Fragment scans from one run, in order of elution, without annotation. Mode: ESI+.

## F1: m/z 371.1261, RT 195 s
178.048 999
188.976 131
191.962 103
200.982 142
220.943 118
228.960 136
246.908 87
266.993 90
287.040 111
288.117 105
290.004 121
308.988 132
311.948 123
313.205 128
319.983 132

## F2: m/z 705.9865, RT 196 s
258.076 87
301.147 101
337.107 84
421.221 101
425.142 118
453.126 84
459.254 90
463.008 56
543.906 120
562.018 89
562.999 96
582.032 72
585.063 67
601.867 51
602.042 213
603.035 224
604.926 85
638.013 96
639.971 92
644.011 999
645.015 229
659.990 145
681.451 44
685.983 63
705.985 405

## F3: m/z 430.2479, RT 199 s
99.032 86
103.094 166
105.033 83
115.035 40
119.067 123
123.119 193
159.066 342
160.094 102
172.028 167
185.094 163
192.131 85
195.130 127
215.938 107
216.121 999
217.088 169
217.131 224
222.078 133
225.788 90
241.112 85
244.838 95
246.046 67
250.190 74
270.956 176
271.060 64
337.073 99
338.392 56
394.850 170
426.995 90
427.180 96
428.264 87
430.248 184

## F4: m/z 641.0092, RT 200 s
213.093 72
300.975 66
305.079 64
325.950 70
327.016 87
352.006 71
365.908 65
398.837 66
410.982 67
414.013 59
426.087 61
431.087 83
466.761 88
478.014 104
490.797 79
517.969 86
518.032 58
520.017 68
536.973 98
537.976 65
561.982 65
578.937 61
579.050 75
579.986 55
582.019 297
601.968 204
602.022 999
602.161 94
602.995 121
603.037 92
603.104 70
604.029 69
619.959 91
623.029 58

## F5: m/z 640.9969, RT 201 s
227.154 100
229.125 54
238.926 52
323.109 55
330.077 67
358.934 75
372.991 66
377.212 65
393.994 73
394.051 72
398.163 85
439.035 84
477.989 53
517.985 49
518.050 100
519.025 87
520.009 76
532.774 52
538.006 87
540.003 95
542.139 48
543.009 57
544.909 57
566.065 54
581.276 51
582.025 91
601.901 48
602.023 999
603.029 64
603.064 57
639.199 51
641.006 441

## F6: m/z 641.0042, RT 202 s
154.046 63
196.031 58
196.090 89
201.078 61
246.928 61
265.072 50
269.927 75
273.000 50
293.184 106
323.156 49
330.015 96
396.887 55
404.976 46
455.202 50
475.121 54
487.101 64
518.010 63
532.096 75
534.780 67
537.968 61
540.010 106
541.007 65
559.102 65
561.160 49
563.015 45
570.095 75
582.012 236
597.070 47
597.813 59
600.357 84
602.032 999
603.052 175
603.307 49
631.012 106
637.957 50
640.995 209

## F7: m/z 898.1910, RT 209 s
185.105 59
187.091 86
192.038 87
218.109 60
218.150 54
219.123 49
277.162 882
277.218 999
278.068 42
278.095 39
278.119 52
278.168 237
278.228 162
278.296 38
279.083 47
332.287 73
368.816 55
407.200 33
446.832 69
470.874 64
625.801 40
643.972 116
644.032 107
644.073 129
644.115 167
644.983 46
645.081 33
686.707 42
696.941 64
709.973 42
711.158 53
712.827 55
754.590 55
777.230 51
798.918 32
850.057 47

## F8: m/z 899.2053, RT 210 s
148.962 66
151.038 33
194.952 69
197.856 34
230.095 74
259.141 64
268.909 59
276.919 81
277.179 999
277.232 191
278.126 112
278.175 170
278.187 187
279.156 60
279.262 35
281.176 72
299.153 46
428.176 70
465.032 80
491.035 45
548.151 69
553.967 58
580.137 50
643.995 177
644.068 49
644.893 68
644.979 54
645.033 60
655.069 36
661.579 39
698.927 47
700.622 70
723.696 89
793.818 34
819.708 60
862.045 41

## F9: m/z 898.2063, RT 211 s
174.223 62
205.114 82
218.106 60
234.893 68
264.986 58
275.146 52
276.125 34
277.175 999
277.315 30
277.941 67
278.141 70
278.177 210
279.136 46
279.162 54
279.184 113
280.123 42
298.897 56
346.901 28
378.812 41
473.225 22
525.061 63
553.674 52
578.695 72
630.836 22
643.951 34
644.010 38
772.296 73
805.865 46
838.734 62
847.058 48
862.681 30
872.521 79

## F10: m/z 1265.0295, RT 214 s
365.153 74
460.178 43
641.354 64
643.895 66
643.956 88
644.012 999
645.022 152
746.850 41
797.647 96
854.808 52
868.216 66
875.322 45
921.523 94
965.172 49
996.724 99
1051.942 67
1083.615 102
1107.531 40
1161.942 71
1189.467 66
1201.803 57

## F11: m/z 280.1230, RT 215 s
123.053 106
124.046 69
149.029 56
150.060 69
151.027 95
156.947 29
163.016 68
165.010 67
166.056 153
177.986 67
178.037 445
178.059 999
178.990 76
179.031 68
192.076 606
193.067 58
194.043 111
194.080 86
201.058 124
213.894 49
220.068 81
232.859 80
233.077 49
234.110 421
235.067 56
235.119 115
248.847 54

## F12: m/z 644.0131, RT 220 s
130.044 110
147.046 94
158.118 92
202.046 59
204.902 92
229.011 68
320.005 133
391.972 111
408.216 54
420.794 117
434.078 70
436.002 65
472.939 58
478.014 65
487.062 81
492.874 101
517.941 84
518.002 145
538.045 70
538.749 72
550.932 88
558.869 72
577.955 46
592.152 85
600.235 86
602.030 404
603.028 68
603.067 68
604.026 79
618.023 48
623.031 58
626.046 68
639.928 66
639.979 101
640.020 124
644.016 999

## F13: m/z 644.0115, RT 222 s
100.947 121
193.037 90
227.985 113
237.112 85
249.137 92
270.796 130
290.337 93
295.035 65
312.989 122
318.957 109
331.976 56
357.082 69
373.976 72
410.843 93
412.781 66
413.861 53
425.188 71
432.777 84
434.755 60
455.940 50
456.792 123
488.195 135
499.985 113
520.015 76
536.224 100
543.147 51
550.035 51
583.025 53
586.928 56
598.294 65
602.028 552
603.015 104
638.995 84
639.968 137
640.993 93
644.002 999

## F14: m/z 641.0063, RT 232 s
100.970 83
185.076 60
188.909 64
193.123 68
237.841 88
243.125 63
279.147 102
284.115 50
292.135 94
296.878 61
301.996 78
304.048 101
352.168 57
399.150 63
409.252 93
442.153 60
451.994 69
458.818 97
477.972 67
486.066 41
514.741 70
516.236 65
518.038 81
518.976 61
519.987 62
521.083 44
540.014 63
541.593 49
567.076 43
602.032 999
619.968 45
640.997 148

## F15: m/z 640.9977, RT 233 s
100.945 136
213.129 149
286.744 118
291.014 151
292.943 192
295.005 176
348.391 151
350.938 115
376.983 163
381.030 228
395.934 154
428.872 201
447.144 120
457.015 267
494.128 145
505.179 149
518.029 127
527.016 122
532.835 140
537.930 115
538.025 154
538.996 140
540.026 147
560.238 118
562.011 129
573.177 147
575.527 154
582.057 133
582.351 118
601.975 481
602.034 999
603.055 305
604.050 163
621.363 129
622.044 183
641.000 203

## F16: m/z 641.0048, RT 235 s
131.075 79
133.081 114
134.072 63
134.993 62
144.098 70
167.072 72
177.108 75
190.928 83
224.200 115
225.079 81
229.074 129
229.909 84
286.783 83
330.128 83
331.790 117
360.076 91
378.218 84
415.988 91
426.698 98
439.871 78
452.788 114
458.800 89
468.304 78
492.232 108
504.934 69
526.837 71
530.869 62
540.016 127
545.151 66
582.018 89
592.362 102
602.022 999
603.031 77
621.371 71
623.041 63
641.000 87

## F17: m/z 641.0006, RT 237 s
145.042 250
153.123 162
168.936 203
290.896 98
291.932 103
294.839 136
310.799 124
327.165 193
380.170 190
392.958 170
394.032 185
396.131 100
415.968 129
454.822 113
468.088 173
490.025 185
490.814 170
492.987 98
500.753 131
507.775 144
508.980 139
518.772 142
522.967 167
526.105 216
541.998 116
553.929 178
578.855 193
582.007 118
595.916 136
602.027 999
603.042 113
603.943 185
603.976 142
620.229 170
639.042 100
641.003 366

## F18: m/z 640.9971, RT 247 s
140.066 114
219.143 100
289.996 112
297.092 102
310.991 110
375.200 110
381.159 80
408.448 102
434.527 113
440.165 105
453.967 59
454.774 109
459.165 88
477.988 60
479.139 70
479.229 70
484.856 73
492.880 142
495.972 91
503.979 67
512.848 154
518.035 64
525.429 112
539.998 113
552.238 105
560.912 106
561.995 61
579.093 71
582.013 204
583.039 64
602.022 999
603.019 165
603.307 95
607.248 60
638.587 78
638.976 93

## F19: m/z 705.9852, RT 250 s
178.084 115
291.191 166
331.934 64
335.037 141
412.009 101
416.198 117
428.766 59
455.985 136
485.473 83
495.948 58
526.867 67
543.846 109
545.278 69
567.655 133
583.056 109
602.010 82
603.029 120
613.066 88
622.007 109
624.879 91
644.009 999
644.939 50
645.004 64
647.332 77
658.175 80
659.937 113
679.062 67
682.799 45
685.974 200
705.978 387

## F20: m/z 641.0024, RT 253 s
102.071 190
133.082 263
180.010 122
193.114 163
195.974 153
290.886 120
310.979 70
314.015 152
342.812 128
365.016 145
374.428 137
378.264 70
407.083 145
438.870 130
455.150 185
471.976 82
517.997 253
518.783 73
525.174 110
540.014 103
540.772 125
541.816 78
551.191 98
581.981 80
582.031 272
597.283 107
599.947 138
601.044 97
601.738 107
601.953 93
602.028 999
602.997 100
617.981 83
621.912 85
637.969 150
641.000 379

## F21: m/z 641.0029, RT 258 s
195.014 139
221.025 117
225.075 135
234.883 94
290.934 191
305.081 137
311.007 132
364.330 61
396.887 94
419.154 236
428.522 200
446.800 153
466.219 168
466.991 251
492.185 157
493.928 92
509.060 81
519.999 94
537.938 99
542.004 155
546.253 130
598.983 76
599.988 177
602.020 999
603.013 220
603.056 72
606.417 94
622.052 260
630.185 200
631.003 119
638.535 70
638.995 157
641.008 308

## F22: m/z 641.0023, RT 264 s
133.084 625
154.851 154
158.963 186
177.110 480
199.093 194
228.975 138
229.062 242
305.812 142
309.181 202
317.249 184
320.983 214
324.208 132
349.197 190
366.998 178
375.913 140
404.798 182
418.047 178
435.938 138
440.259 182
444.812 182
451.173 136
453.164 132
455.999 158
492.949 182
497.186 138
534.297 142
549.354 222
556.638 200
573.820 154
578.057 166
602.024 999
603.026 324
619.986 142
622.029 150
623.972 134
637.945 186

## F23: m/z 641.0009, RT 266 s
96.923 151
131.068 107
133.079 93
139.111 99
174.069 99
177.112 92
198.128 98
221.137 89
259.128 104
260.907 72
269.995 97
270.976 112
285.069 63
330.938 90
347.713 90
357.216 66
365.244 59
383.118 76
395.978 81
453.670 124
455.996 79
457.974 103
465.090 64
484.806 64
492.148 70
514.973 75
540.005 165
561.095 68
576.987 59
579.336 127
587.492 89
602.029 999
603.031 284
606.249 87
622.065 81
637.986 115

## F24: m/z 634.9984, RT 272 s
113.044 83
124.078 223
131.068 60
132.081 124
133.085 999
177.111 466
178.115 113
184.050 107
191.123 96
192.037 109
221.110 72
231.096 52
242.035 55
331.184 103
349.197 108
350.172 86
370.825 42
385.050 53
407.943 62
437.239 89
444.160 43
454.895 81
481.246 52
489.170 56
489.892 102
491.259 61
499.989 48
505.268 71
526.280 77
547.267 61
547.308 41
571.116 57
611.325 53

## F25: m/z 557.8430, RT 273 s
102.064 403
115.075 120
131.070 124
133.065 132
133.085 999
137.064 193
139.081 148
144.071 154
146.089 191
159.107 124
162.088 159
177.115 853
188.103 164
190.094 175
190.120 153
194.072 136
219.107 178
221.138 393
239.141 177
262.137 154
263.129 183
265.165 148
316.888 151
321.127 122
331.171 141
334.895 132
374.770 157
393.214 196
416.246 124
479.268 157
481.257 196
482.362 141
500.732 140
525.099 164
535.285 122

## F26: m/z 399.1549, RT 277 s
106.069 83
115.956 76
133.066 127
150.091 267
151.074 70
156.979 111
199.884 149
219.065 78
232.168 999
235.181 42
252.923 88
277.003 41
277.959 152
300.047 94
301.047 78
317.957 91
352.186 107
353.957 133
361.959 83
373.974 108

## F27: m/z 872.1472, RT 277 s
133.072 50
142.083 44
251.123 999
252.124 181
253.130 52
272.119 27
329.080 23
332.204 32
332.853 24
354.673 24
386.972 31
448.211 35
454.128 32
495.120 28
509.209 24
530.854 25
547.293 30
556.984 22
559.015 39
572.980 32
600.739 31
622.028 24
625.061 24
644.013 394
645.007 88
645.998 21
649.232 27
657.991 34
701.688 37
706.972 23
736.737 21
775.829 24
834.897 43
869.552 33

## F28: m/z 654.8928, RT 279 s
102.065 138
133.085 999
159.103 103
162.918 101
167.096 145
168.096 121
175.091 97
176.097 126
177.110 484
188.039 99
190.116 96
191.096 145
204.069 137
221.140 378
230.087 101
233.070 106
237.072 100
239.155 104
286.123 123
309.190 160
325.045 129
346.108 99
351.205 100
375.194 111
385.155 126
397.201 97
405.239 121
415.257 143
436.246 141
459.307 122
485.290 100
493.258 95
518.959 166
553.998 99
622.048 188
629.163 107

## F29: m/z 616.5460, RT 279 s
111.072 259
131.067 354
133.082 999
144.079 399
146.093 181
175.094 238
177.102 229
238.155 208
241.090 166
287.062 202
287.132 223
317.212 178
328.025 196
330.831 193
336.160 354
362.996 166
372.974 164
382.146 184
395.457 190
399.026 187
418.884 161
428.081 181
477.977 250
480.249 193
490.938 155
513.794 223
514.817 205
525.283 220
527.282 288
542.267 155
555.770 172
569.304 297
572.774 178
572.947 196
574.186 214
584.373 152

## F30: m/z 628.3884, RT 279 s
103.982 146
117.090 234
131.069 173
133.081 999
168.109 203
177.111 169
178.115 126
190.119 195
199.129 250
203.124 130
208.841 191
210.121 189
211.168 102
221.130 134
265.161 145
346.040 116
371.226 134
401.187 208
415.255 87
416.264 104
424.983 81
431.182 73
448.748 151
448.864 83
454.988 112
474.782 100
480.929 96
481.264 104
560.347 130
614.349 83
624.981 90
625.041 177

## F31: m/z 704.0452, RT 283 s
133.084 93
140.065 85
154.926 120
156.911 95
177.117 139
181.124 181
197.986 216
219.887 89
270.145 152
298.764 125
307.126 160
391.156 145
406.915 96
435.986 100
444.949 122
498.004 123
500.253 122
503.189 149
504.997 77
520.005 83
555.718 85
568.813 174
581.857 75
582.014 172
593.193 79
602.018 177
602.060 87
603.022 137
615.012 164
622.023 270
634.960 170
644.012 999
645.018 218
648.027 91
653.934 187
702.361 120

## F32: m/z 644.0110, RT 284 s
133.082 135
145.028 175
158.058 112
175.102 122
225.021 140
248.912 104
277.009 158
277.101 81
292.089 99
353.203 101
355.049 124
371.973 89
374.024 94
377.265 104
393.972 84
412.120 92
435.110 129
435.980 140
436.796 82
439.060 119
443.007 82
444.735 97
476.006 92
500.724 130
520.020 114
520.989 73
540.005 129
582.013 198
601.027 86
602.018 292
603.007 285
603.055 89
617.966 112
625.393 157
641.083 86
644.010 999

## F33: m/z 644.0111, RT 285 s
103.974 172
158.941 170
177.121 144
188.982 103
248.986 111
254.927 142
312.919 132
315.171 150
361.941 156
368.103 203
371.024 148
425.165 101
439.970 154
456.985 138
502.992 118
532.994 111
533.037 101
534.072 97
551.081 105
553.329 101
580.033 77
580.105 83
584.043 95
599.831 126
601.949 95
602.032 999
604.019 122
615.888 95
618.979 278
619.986 116
622.036 95
623.028 197
623.354 118
637.975 111
639.970 73
641.018 132

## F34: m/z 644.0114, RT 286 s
120.979 77
167.989 103
258.911 109
267.021 74
274.934 80
313.175 107
336.932 89
339.660 113
340.142 131
353.962 65
394.952 110
405.933 77
419.013 57
477.977 95
481.160 124
489.033 57
493.001 71
512.901 89
519.964 109
526.875 103
538.959 88
544.332 89
561.113 73
569.264 74
574.017 150
582.008 192
602.016 549
603.023 70
604.022 57
613.341 100
617.947 77
619.953 89
623.020 77
639.980 143
640.967 83
644.012 999

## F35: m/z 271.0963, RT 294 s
129.053 197
134.087 133
158.918 52
163.073 129
183.168 273
184.163 108
195.116 84
214.904 113
229.187 136
240.231 999
241.178 53
242.236 79
242.259 87
254.234 398
254.273 246

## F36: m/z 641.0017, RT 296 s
117.994 164
204.986 119
209.044 135
289.105 121
294.803 149
296.966 124
312.941 160
326.960 131
395.844 122
404.201 121
432.798 112
455.168 59
466.005 113
477.985 103
481.935 110
488.904 81
490.792 92
495.280 65
500.943 121
502.779 135
518.003 86
518.800 86
539.027 187
540.044 67
543.002 122
561.160 83
571.051 90
582.007 97
583.051 92
602.016 999
603.003 211
604.038 90
606.730 72
607.015 110
609.013 74
622.000 101

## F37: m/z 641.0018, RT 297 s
136.919 197
173.015 197
206.932 188
249.998 249
277.985 180
281.145 136
310.847 97
331.214 144
335.879 154
409.159 183
424.035 132
446.990 229
453.255 117
474.791 180
476.839 144
479.239 158
490.037 141
532.132 178
536.888 188
540.009 122
556.942 210
556.991 132
560.985 183
561.032 134
579.263 110
601.956 134
602.030 999
616.248 139
617.992 68
622.047 93
634.997 90
639.054 107
640.996 144

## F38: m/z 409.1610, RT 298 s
101.981 849
230.897 520
248.973 660
250.956 440
289.114 590
337.196 390
362.028 999
364.305 670
369.143 350

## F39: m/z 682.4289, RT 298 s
114.931 93
124.934 103
133.970 125
281.985 70
290.072 84
295.118 111
296.242 67
359.033 99
373.247 46
375.163 51
376.196 130
397.292 104
399.219 37
409.164 999
409.650 44
410.164 147
411.171 166
412.985 53
435.999 88
443.135 57
456.056 59
552.930 73
554.863 37
560.068 76
569.068 53
575.034 58
578.237 77
580.256 122
620.999 44

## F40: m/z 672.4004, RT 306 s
127.033 174
170.076 174
181.062 156
185.103 999
188.920 150
230.091 371
247.063 128
265.165 102
269.173 107
270.110 87
303.022 89
372.040 123
400.240 92
415.032 89
435.221 120
490.181 105
517.335 108
518.822 99
520.012 90
529.019 107
538.861 120
554.428 95
570.955 95
576.914 116
587.040 123
602.040 204
610.402 144
622.023 170
624.036 243
628.418 294
629.388 104
629.427 183
630.405 116
637.981 110
640.972 143
642.977 113

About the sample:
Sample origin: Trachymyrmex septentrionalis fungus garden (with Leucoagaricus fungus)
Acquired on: maXis
Study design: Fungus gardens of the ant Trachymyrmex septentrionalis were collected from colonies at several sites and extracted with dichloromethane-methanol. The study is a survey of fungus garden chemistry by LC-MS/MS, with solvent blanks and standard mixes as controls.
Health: healthy
Setting: Georgia (colony collection site)
Method: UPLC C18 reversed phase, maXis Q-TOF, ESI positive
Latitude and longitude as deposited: 33.08 N, 81.77 W
Material: fungus garden
Extract: dichloromethane-methanol 2:1
Project: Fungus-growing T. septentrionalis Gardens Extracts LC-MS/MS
